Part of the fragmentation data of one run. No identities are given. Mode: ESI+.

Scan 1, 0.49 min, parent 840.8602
602.9109,100 528.8757,18 693.9742,17 542.8928,15 603.9205,14 728.8080,13 715.9554,6 566.0682,5 619.9426,3 620.9252,3

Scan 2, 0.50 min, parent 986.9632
803.8719,100 602.9087,34 821.8842,31 804.8759,20 730.8201,18 652.9692,17 656.7860,11 560.8984,10 449.0193,9 466.0449,8

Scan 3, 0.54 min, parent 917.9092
917.9050,100 602.9119,15 843.8754,11 676.9495,7 803.8776,5 529.8624,3 802.8518,3 859.8517,3 789.9921,3 528.8770,2

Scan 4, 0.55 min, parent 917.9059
917.9062,100 602.9125,12 676.9542,7 802.8384,4 843.8668,4 603.9066,3 803.8786,2 528.8782,2 768.0080,2 728.8030,2

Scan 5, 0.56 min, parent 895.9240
877.9109,100 803.8777,60 656.7880,33 878.9207,26 602.9130,19 528.8748,17 560.9004,13 449.0231,12 374.9840,10 639.7585,10

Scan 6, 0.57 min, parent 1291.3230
843.8693,100 917.9088,69 918.9124,22 844.8696,20 602.9119,9 877.8871,8 919.9031,7 878.3775,5 845.8747,5 859.8419,4

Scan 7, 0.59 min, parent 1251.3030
843.8706,100 844.8765,21 840.8600,11 602.9109,11 841.3721,4 843.7531,4 845.8820,3 693.9808,3 803.8817,3 841.8671,3

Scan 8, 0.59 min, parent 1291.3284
843.8799,100 917.9052,71 844.8766,28 918.9181,24 877.8896,13 602.9201,12 803.8840,6 878.3841,6 859.8486,5 845.8911,5

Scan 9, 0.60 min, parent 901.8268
843.8696,100 844.8804,21 602.9108,19 879.9333,7 603.9152,7 859.8279,6 449.0201,5 845.8674,5 528.8832,5 566.0527,5

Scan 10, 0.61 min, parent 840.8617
602.9105,100 528.8745,27 542.8923,16 603.9128,14 693.9714,13 728.8070,12 840.8586,11 803.8795,10 558.8502,9 449.0172,6

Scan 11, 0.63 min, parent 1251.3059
843.8663,100 840.8579,28 602.9111,20 844.8718,17 841.3634,12 803.8741,6 693.9779,6 845.8839,4 548.0554,4 558.8485,3

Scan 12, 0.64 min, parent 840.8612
602.9113,100 528.8734,30 542.8932,17 693.9735,15 840.8571,14 728.8091,13 803.8741,12 558.8530,12 603.9113,11 566.0657,7

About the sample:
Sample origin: Homo sapiens
MS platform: maXis
Material: plasma
Dataset: S aureus infection biomarkers
